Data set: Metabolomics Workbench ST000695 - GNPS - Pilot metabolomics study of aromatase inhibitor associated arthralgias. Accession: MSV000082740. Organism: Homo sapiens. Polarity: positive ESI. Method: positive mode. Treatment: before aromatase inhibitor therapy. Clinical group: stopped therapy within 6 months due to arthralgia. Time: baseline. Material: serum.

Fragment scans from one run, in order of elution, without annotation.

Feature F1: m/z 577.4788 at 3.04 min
strong (>30%): 532.2748
medium (5-30%): 119.0856 120.0885 263.1275 398.2061 531.2769 577.4797
weak (<5%): 133.0641 264.1307 397.2007

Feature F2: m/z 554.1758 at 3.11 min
strong (>30%): 355.0703 371.1010
medium (5-30%): 223.0640 266.9989 281.0526 297.0846 341.0189 420.1823 537.1488 554.1710

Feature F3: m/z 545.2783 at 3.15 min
strong (>30%): 229.0033 435.1693 545.2798
medium (5-30%): 183.0399 379.1079
weak (<5%): 165.0299 361.0961

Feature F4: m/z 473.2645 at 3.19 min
strong (>30%): 473.2633
medium (5-30%): 59.0638 195.0320 220.1793 237.0833 279.0926
weak (<5%): 116.9705 219.1742

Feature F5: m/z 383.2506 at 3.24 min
strong (>30%): 323.2244 341.2339 383.2529

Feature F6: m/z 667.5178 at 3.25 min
strong (>30%): 323.2252 607.4944 667.5168
medium (5-30%): 309.2076 327.2200 341.2363 383.2449 625.5038
weak (<5%): 359.2473 401.2458

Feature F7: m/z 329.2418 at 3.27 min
strong (>30%): 329.2402
medium (5-30%): 284.2935 294.2838
weak (<5%): 269.2007

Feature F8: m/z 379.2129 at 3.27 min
strong (>30%): 149.0188 308.2286 326.2333 344.2363 362.2538
medium (5-30%): 215.1796 233.1948 250.0832 251.1992 379.2102

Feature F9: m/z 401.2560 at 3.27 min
strong (>30%): 289.0654 323.2240 343.1945 401.2548
medium (5-30%): 141.0480 301.1415 312.2903 312.3090 360.2201 383.3135

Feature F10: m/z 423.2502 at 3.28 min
strong (>30%): 341.1965 359.2062 382.2271 423.2487
medium (5-30%): 156.9790 173.0092 181.0521 185.0090 195.0699 241.0656

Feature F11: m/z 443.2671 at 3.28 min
strong (>30%): 323.2256 341.2365
medium (5-30%): 309.2083 327.2245 383.2499 401.2598 443.2685

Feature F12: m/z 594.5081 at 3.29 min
strong (>30%): 559.4705 577.4791
medium (5-30%): 279.2317 405.3720 419.3844 449.3616 477.3909 487.0476 523.4514 541.4581

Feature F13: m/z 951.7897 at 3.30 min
strong (>30%): 667.5157
medium (5-30%): 607.4957 891.7648 951.7843
weak (<5%): 309.2075 323.2210 341.2380 685.5396

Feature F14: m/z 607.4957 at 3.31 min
strong (>30%): 323.2249 341.2372 607.4988
weak (<5%): 359.2412 367.2847 547.2198 572.4534 572.4651

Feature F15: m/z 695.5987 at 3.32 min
strong (>30%): 351.3091 695.5903
medium (5-30%): 411.0432
weak (<5%): 59.0641 217.0217 350.3000 580.5674 635.4501

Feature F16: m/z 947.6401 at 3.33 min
strong (>30%): 602.3554 603.3567
medium (5-30%): 947.6410

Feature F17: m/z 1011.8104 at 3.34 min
strong (>30%): 667.5164 1011.8065
medium (5-30%): 727.5355 951.7872
weak (<5%): 383.2498 401.2657 635.4884 727.4579 891.7703 951.7419

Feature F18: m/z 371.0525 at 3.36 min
strong (>30%): 116.9685 195.0369 311.0211 371.0529
medium (5-30%): 59.0621 232.9846 267.0060 268.9523 328.9975 329.0091

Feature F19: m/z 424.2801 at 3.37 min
strong (>30%): 323.2264 341.2356 424.2821
medium (5-30%): 149.0219 237.1478 383.2469 389.3413 401.2607
weak (<5%): 133.0874 342.2034

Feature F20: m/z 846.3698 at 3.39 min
strong (>30%): 829.3447 846.3702
medium (5-30%): 279.1233 551.2335 695.2557
weak (<5%): 119.0860 133.0657 397.2049 525.1833 695.2867

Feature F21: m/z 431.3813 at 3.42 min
strong (>30%): 195.0365 237.0829 431.3860
medium (5-30%): 116.9700 161.0374 227.1645 228.1955 244.1914
weak (<5%): 173.1310 312.2929

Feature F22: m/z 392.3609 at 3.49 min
strong (>30%): 59.0634 149.0232 150.0255
medium (5-30%): 113.0627 167.0404 256.2585 280.1621 333.2863 339.2985 375.3493

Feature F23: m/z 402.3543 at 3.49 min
strong (>30%): 127.1129 174.1462 275.0134 283.2558 384.2495 385.3262
medium (5-30%): 59.0623 385.3514

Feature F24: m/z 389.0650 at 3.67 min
strong (>30%): 195.0355
medium (5-30%): 116.9675 371.0531 389.0655
weak (<5%): 134.9778

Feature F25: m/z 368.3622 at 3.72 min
strong (>30%): 59.0629 368.3633
medium (5-30%): 101.0593 149.0237 221.0783 265.9722 351.2414
weak (<5%): 195.0367 307.9677 351.3118

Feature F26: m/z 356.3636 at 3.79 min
strong (>30%): 59.0629 356.3651
medium (5-30%): 249.1833 253.1406 298.3097 339.3363
weak (<5%): 161.0988 227.1284 296.0635 304.3025

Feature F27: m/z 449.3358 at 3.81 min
strong (>30%): 59.0620 432.3098 449.3325
medium (5-30%): 195.0304 244.8171 376.2206 389.3442
weak (<5%): 116.9645 310.9947

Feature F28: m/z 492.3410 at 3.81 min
strong (>30%): 195.0346 363.1690 475.2942 492.3436
medium (5-30%): 116.9679 251.0448 307.1089 363.1986 419.2336 457.3297

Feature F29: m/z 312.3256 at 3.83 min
strong (>30%): 312.3267
medium (5-30%): 118.0875 256.2630
weak (<5%): 57.0714 83.0871 195.0410 221.1151 295.1840 295.2040 295.2312

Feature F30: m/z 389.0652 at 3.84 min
strong (>30%): 195.0354
medium (5-30%): 116.9678 371.0508 389.0598
weak (<5%): 134.9783 152.9885

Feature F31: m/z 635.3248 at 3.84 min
strong (>30%): 635.3264
medium (5-30%): 219.1711 335.1835 361.0962 411.0770 467.1412 523.1976 579.2685
weak (<5%): 523.2108 579.2451

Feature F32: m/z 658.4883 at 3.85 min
strong (>30%): 658.4882
medium (5-30%): 177.0904
weak (<5%): 133.0688 459.2500 459.2837 598.4241 641.4427 656.3605

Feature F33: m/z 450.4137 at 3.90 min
strong (>30%): 347.3157 433.2099 433.3844 450.4123
medium (5-30%): 59.0619 89.0602 151.0952 155.0703 341.0558 415.3557

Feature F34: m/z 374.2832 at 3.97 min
strong (>30%): 374.2801
medium (5-30%): 107.0696 177.0918 247.2389 333.2889 339.2888 357.3211 357.3491
weak (<5%): 303.2288 357.2704

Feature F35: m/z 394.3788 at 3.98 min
strong (>30%): 59.0623 394.3776
medium (5-30%): 293.0027 377.3354
weak (<5%): 149.0225 195.1228 232.9879 311.0099 377.3136

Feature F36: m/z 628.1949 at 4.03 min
strong (>30%): 355.0707 371.1021 628.1946
medium (5-30%): 223.0638 267.0006 281.0511 341.0193 429.0878 445.1206 593.1574

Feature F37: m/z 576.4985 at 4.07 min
strong (>30%): 279.2317 559.4710 576.4952
medium (5-30%): 479.0808 520.1053 523.4528 541.4612
weak (<5%): 261.2191 447.3501 531.2781

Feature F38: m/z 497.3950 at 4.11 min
strong (>30%): 497.3925
medium (5-30%): 59.0634 184.0731 256.9641 283.1742 437.1913 437.3107 462.4171 479.3080 479.3332

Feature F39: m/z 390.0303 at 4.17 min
strong (>30%): 116.9655 195.0364 196.0381 372.0630
medium (5-30%): 117.9675 134.9766 149.0227 349.0589

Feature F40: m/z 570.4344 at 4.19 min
strong (>30%): 177.0918 570.4412
medium (5-30%): 133.0637 371.2062 371.2155 371.2247 489.4692 517.4567 553.4703
weak (<5%): 255.2312

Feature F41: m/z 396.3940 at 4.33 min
strong (>30%): 59.0625 149.0232 396.3949
medium (5-30%): 101.0602 249.0764 261.1476 379.2094
weak (<5%): 71.0873 119.0721 379.3063

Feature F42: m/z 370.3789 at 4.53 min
strong (>30%): 59.0625 325.3294
medium (5-30%): 227.1198 312.3238 324.3260 335.3300 353.3424
weak (<5%): 212.2328 317.3145 325.2836

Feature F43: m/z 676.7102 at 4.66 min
strong (>30%): 338.3419 339.3456
medium (5-30%): 321.3153 322.3191
weak (<5%): 303.3044 304.3095

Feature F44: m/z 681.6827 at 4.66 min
strong (>30%): 344.3498
medium (5-30%): 621.3125 681.6874
weak (<5%): 59.0643 343.3442 621.2820 622.3138 664.4547

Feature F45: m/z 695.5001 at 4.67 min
strong (>30%): 695.5081
medium (5-30%): 512.4438 636.4376
weak (<5%): 472.4503 633.3878 636.3966 693.2736

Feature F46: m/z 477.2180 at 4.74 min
strong (>30%): 335.1778 361.0954 417.1599
medium (5-30%): 215.1440 223.0530 271.2062 279.1148 305.0342
weak (<5%): 213.1646 243.1742

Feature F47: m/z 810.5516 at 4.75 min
strong (>30%): 338.3413
medium (5-30%): 184.0728 321.3161 417.1551 473.3184 621.3109 638.3402 810.5432
weak (<5%): 303.3055 754.5080

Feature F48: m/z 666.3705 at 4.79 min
strong (>30%): 621.3095 666.3674
medium (5-30%): 509.1844 565.2449
weak (<5%): 335.1762 433.1535 453.1216

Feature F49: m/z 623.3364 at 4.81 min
strong (>30%): 510.1883 511.1915 567.2544
medium (5-30%): 223.0509 224.0540 280.1169 336.1804 454.1246 455.1283 566.2515

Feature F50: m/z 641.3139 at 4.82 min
strong (>30%): 624.3207
medium (5-30%): 511.1916 512.1939 567.2521 568.2563 623.3167
weak (<5%): 455.1304 456.1296 510.1876

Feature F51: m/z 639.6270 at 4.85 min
strong (>30%): 510.1879 566.2503 622.3124
medium (5-30%): 279.1148 335.1776 336.1812 453.1231 454.1267 509.1851 565.2484

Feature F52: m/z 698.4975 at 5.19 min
strong (>30%): 515.4619 639.4530
medium (5-30%): 514.4636 638.4523
weak (<5%): 385.2929 475.4639 501.3618 519.3667 696.2885

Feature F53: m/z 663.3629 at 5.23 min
strong (>30%): 59.0633 59.0744 59.0913 184.0776
medium (5-30%): 195.0345

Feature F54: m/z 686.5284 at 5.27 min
strong (>30%): 638.4495 675.5434 686.5276
medium (5-30%): 184.0732 514.4582 638.4734
weak (<5%): 321.0160 431.1089 514.4404 514.4784

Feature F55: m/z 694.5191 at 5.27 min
strong (>30%): 694.5171
medium (5-30%): 474.4763 492.4694 664.9698
weak (<5%): 280.2756 448.7805 458.4241 579.5184 654.4167 675.5542

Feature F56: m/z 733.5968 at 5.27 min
strong (>30%): 675.5439
medium (5-30%): 184.0732 733.5931

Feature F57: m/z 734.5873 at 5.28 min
strong (>30%): 184.0724 676.5455
medium (5-30%): 185.0755 675.5446 734.5840
weak (<5%): 675.5681

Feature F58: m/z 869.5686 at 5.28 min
strong (>30%): 675.5403
medium (5-30%): 184.0728 869.5715

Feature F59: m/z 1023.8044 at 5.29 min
strong (>30%): 675.5416 697.5076 697.5294 1023.7930
medium (5-30%): 184.0708 519.4907 638.4589 697.5535 698.5426 1005.6483

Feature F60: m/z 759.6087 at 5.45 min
strong (>30%): 701.5579
medium (5-30%): 184.0730

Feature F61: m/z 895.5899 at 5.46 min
strong (>30%): 701.5579
medium (5-30%): 184.0731 895.5876

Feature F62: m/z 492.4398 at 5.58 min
strong (>30%): 363.1748 429.3731 447.3487 475.3006 492.4407
medium (5-30%): 165.0909 251.0461 289.1785 307.1109 419.2358

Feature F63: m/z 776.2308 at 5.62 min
strong (>30%): 355.0692 371.1020 776.2299
medium (5-30%): 184.0735 281.0498 341.0180 429.0893 445.1225 503.1090 741.1982

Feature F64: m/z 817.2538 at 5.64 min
strong (>30%): 817.2626
medium (5-30%): 59.0626 179.1057 219.1759 759.5486 765.0026 800.5221
weak (<5%): 220.1851 470.2454 582.3453

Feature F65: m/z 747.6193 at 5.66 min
strong (>30%): 184.0737 689.5597

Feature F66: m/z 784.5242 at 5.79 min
strong (>30%): 184.0738 219.1743
weak (<5%): 185.0765 186.0786 766.5735 767.5566

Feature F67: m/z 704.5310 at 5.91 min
strong (>30%): 184.0734 185.0766
medium (5-30%): 686.5659
weak (<5%): 125.0003 702.3199

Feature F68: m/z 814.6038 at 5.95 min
strong (>30%): 756.5548
medium (5-30%): 184.0729 814.6069

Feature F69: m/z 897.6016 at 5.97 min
strong (>30%): 703.5748
medium (5-30%): 184.0732 897.6017

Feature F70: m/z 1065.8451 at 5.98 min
strong (>30%): 703.5746 725.5576 1065.8463
medium (5-30%): 184.0721 666.4824
weak (<5%): 542.4902 666.5136 704.5801 726.5630

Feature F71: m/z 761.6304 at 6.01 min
strong (>30%): 703.5742
medium (5-30%): 184.0731 761.6251

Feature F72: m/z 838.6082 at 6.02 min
strong (>30%): 780.5526
medium (5-30%): 184.0730 838.6024

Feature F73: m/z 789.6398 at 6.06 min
strong (>30%): 184.0727 648.5098 731.5378 780.5535 781.5568
medium (5-30%): 185.0767 502.3294 600.5031 603.5371 782.5703

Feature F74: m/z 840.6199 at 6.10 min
strong (>30%): 782.5699
medium (5-30%): 184.0740 840.6232

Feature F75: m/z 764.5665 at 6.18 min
strong (>30%): 184.0731 623.5019 706.5378
weak (<5%): 337.2741 339.2909

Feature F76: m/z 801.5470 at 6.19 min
strong (>30%): 801.5458
medium (5-30%): 184.0732 219.1743 784.5255
weak (<5%): 444.2133 502.3268 503.2917 599.4977 661.4127 782.5738

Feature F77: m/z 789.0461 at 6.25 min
strong (>30%): 184.0723 789.0414
medium (5-30%): 477.3141 730.5918 754.5336 771.5770
weak (<5%): 478.3368 549.4938 730.6142 733.5526

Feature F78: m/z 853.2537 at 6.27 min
strong (>30%): 853.2504
medium (5-30%): 355.0699 356.0689 357.0737 372.1021 373.1088 446.1200 794.5691 795.5725 818.2179

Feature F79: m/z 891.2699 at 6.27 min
strong (>30%): 891.2737
medium (5-30%): 59.0634 184.0723 832.5777 832.6034 833.5881
weak (<5%): 830.5878 832.5438 833.6392 839.0532

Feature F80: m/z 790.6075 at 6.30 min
strong (>30%): 184.0728 732.5500 782.5657
weak (<5%): 369.3518 649.5167 756.5488 757.5567 758.5709 780.5507 781.5585

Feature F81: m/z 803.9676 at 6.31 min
strong (>30%): 184.0729 782.5676 783.5717
medium (5-30%): 784.5749
weak (<5%): 185.0761 758.5665

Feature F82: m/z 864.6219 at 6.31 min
strong (>30%): 806.5653
medium (5-30%): 184.0728 864.6204

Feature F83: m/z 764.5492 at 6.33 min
strong (>30%): 623.5031
medium (5-30%): 184.0731 579.5330

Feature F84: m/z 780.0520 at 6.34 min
strong (>30%): 184.0736 758.5696 759.5723 760.5746
medium (5-30%): 185.0761

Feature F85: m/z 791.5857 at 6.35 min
strong (>30%): 782.5684 783.5721
medium (5-30%): 184.0730 758.5687 759.5723 791.5761

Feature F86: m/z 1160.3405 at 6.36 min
strong (>30%): 758.5671 780.5486 782.5661 804.5442 1160.3337
medium (5-30%): 184.0734 721.4784 759.5677 770.5743 783.5782

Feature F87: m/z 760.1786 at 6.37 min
strong (>30%): 184.0731
medium (5-30%): 124.9999 185.0761
weak (<5%): 86.0979 186.0776 757.1360

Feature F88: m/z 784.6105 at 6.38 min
strong (>30%): 184.0732 185.0763
medium (5-30%): 186.0777 782.0601
weak (<5%): 124.9993

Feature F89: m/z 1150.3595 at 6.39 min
strong (>30%): 758.5697 759.5720 782.5687 783.5724
medium (5-30%): 184.0739 760.5734 784.5751
weak (<5%): 781.5562

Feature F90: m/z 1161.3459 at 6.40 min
strong (>30%): 758.5692 782.5691
medium (5-30%): 184.0731 759.5745 780.5508 781.5588 783.5781 805.5539 806.5688 1161.3402

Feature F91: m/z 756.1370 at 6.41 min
strong (>30%): 184.0734
medium (5-30%): 185.0741 734.5678 735.5627

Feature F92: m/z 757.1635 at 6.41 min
strong (>30%): 184.0734
medium (5-30%): 185.0759
weak (<5%): 86.0975 125.0046 576.5244 733.5793

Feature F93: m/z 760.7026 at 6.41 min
strong (>30%): 184.0731 185.0759 186.0779
medium (5-30%): 125.0001 758.1337
weak (<5%): 86.0977 497.3428

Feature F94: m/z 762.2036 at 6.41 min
strong (>30%): 184.0733 185.0762
medium (5-30%): 186.0774
weak (<5%): 86.0970 125.0005 187.0812 759.5656 760.5517 760.5820

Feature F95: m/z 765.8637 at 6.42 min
strong (>30%): 580.5363 624.5062
medium (5-30%): 184.0731 579.5326 623.5044 758.5637
weak (<5%): 748.5294 756.5598

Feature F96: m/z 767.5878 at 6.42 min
strong (>30%): 758.5688 759.5723
medium (5-30%): 184.0737
weak (<5%): 185.0766 760.5749

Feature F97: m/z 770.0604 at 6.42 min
strong (>30%): 184.0730 580.5367 758.5686 759.5707
medium (5-30%): 581.5358 597.4786 598.4847 721.4765 722.4793 770.0629

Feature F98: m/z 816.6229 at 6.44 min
strong (>30%): 758.5692
medium (5-30%): 184.0732 816.6186

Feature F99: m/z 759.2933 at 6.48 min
strong (>30%): 184.0728
medium (5-30%): 125.0000 185.0757
weak (<5%): 86.0977 757.1318

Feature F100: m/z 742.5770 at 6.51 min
strong (>30%): 601.5148 742.5675
medium (5-30%): 184.0732
weak (<5%): 314.2769 599.5023 600.5074

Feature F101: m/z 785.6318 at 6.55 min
strong (>30%): 184.0725 185.0754
medium (5-30%): 124.9996 783.0659
weak (<5%): 86.0975 184.9609 522.3532 523.3569 602.5219

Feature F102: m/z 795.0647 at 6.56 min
strong (>30%): 184.0729 784.5823 785.5869 786.5889 787.5944
medium (5-30%): 758.5690 780.5487 781.5519 782.5620 788.6017

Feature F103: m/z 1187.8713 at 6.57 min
strong (>30%): 784.5803 785.5844 806.5645 808.5801
medium (5-30%): 758.5663 759.5698 782.5668 807.5698 809.5869 1187.8551

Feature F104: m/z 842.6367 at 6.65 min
strong (>30%): 784.5842
medium (5-30%): 184.0734 842.6374

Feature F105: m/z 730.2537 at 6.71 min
strong (>30%): 184.0723 589.5193
weak (<5%): 185.0800 337.2730

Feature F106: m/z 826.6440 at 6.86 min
strong (>30%): 768.5878 826.6365
medium (5-30%): 184.0730

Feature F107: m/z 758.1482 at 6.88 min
strong (>30%): 184.0731
weak (<5%): 124.9995

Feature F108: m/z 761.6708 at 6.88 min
strong (>30%): 184.0727 185.0753
medium (5-30%): 124.9998 184.9613 759.1440
weak (<5%): 86.0978 496.3394 497.3419 578.5217

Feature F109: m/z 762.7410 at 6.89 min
strong (>30%): 184.0728 185.0758
medium (5-30%): 186.0774 760.1405
weak (<5%): 86.0975 124.9996

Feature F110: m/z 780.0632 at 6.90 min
strong (>30%): 184.0728 760.5839 780.0591
medium (5-30%): 478.3243 504.3447 651.9355 758.5638 761.5829
weak (<5%): 505.3452 762.5883

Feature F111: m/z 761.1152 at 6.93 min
strong (>30%): 184.0728
medium (5-30%): 124.9999
weak (<5%): 86.0976 185.0757 758.1419

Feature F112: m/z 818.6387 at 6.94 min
strong (>30%): 184.0731 760.5839
medium (5-30%): 810.5988

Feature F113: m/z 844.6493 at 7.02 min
strong (>30%): 786.6007
medium (5-30%): 184.0735 844.6503

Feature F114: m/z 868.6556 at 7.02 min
strong (>30%): 810.6002
medium (5-30%): 184.0733 868.6503

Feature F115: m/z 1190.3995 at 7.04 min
strong (>30%): 786.6003 808.5810 1190.3818
medium (5-30%): 184.0738 771.6080 772.6040 774.6050 787.6046 809.5735 810.6058

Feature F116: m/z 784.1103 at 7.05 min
strong (>30%): 184.0727
medium (5-30%): 762.5904 763.5916
weak (<5%): 124.9987 185.0753 758.5918 761.5816 765.6334

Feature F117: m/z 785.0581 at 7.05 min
strong (>30%): 184.0726
medium (5-30%): 185.0751
weak (<5%): 124.9990 760.5812 766.6185 782.5618

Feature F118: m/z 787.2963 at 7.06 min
strong (>30%): 184.0725
medium (5-30%): 124.9998 185.0753
weak (<5%): 86.0975 784.0716 785.0686
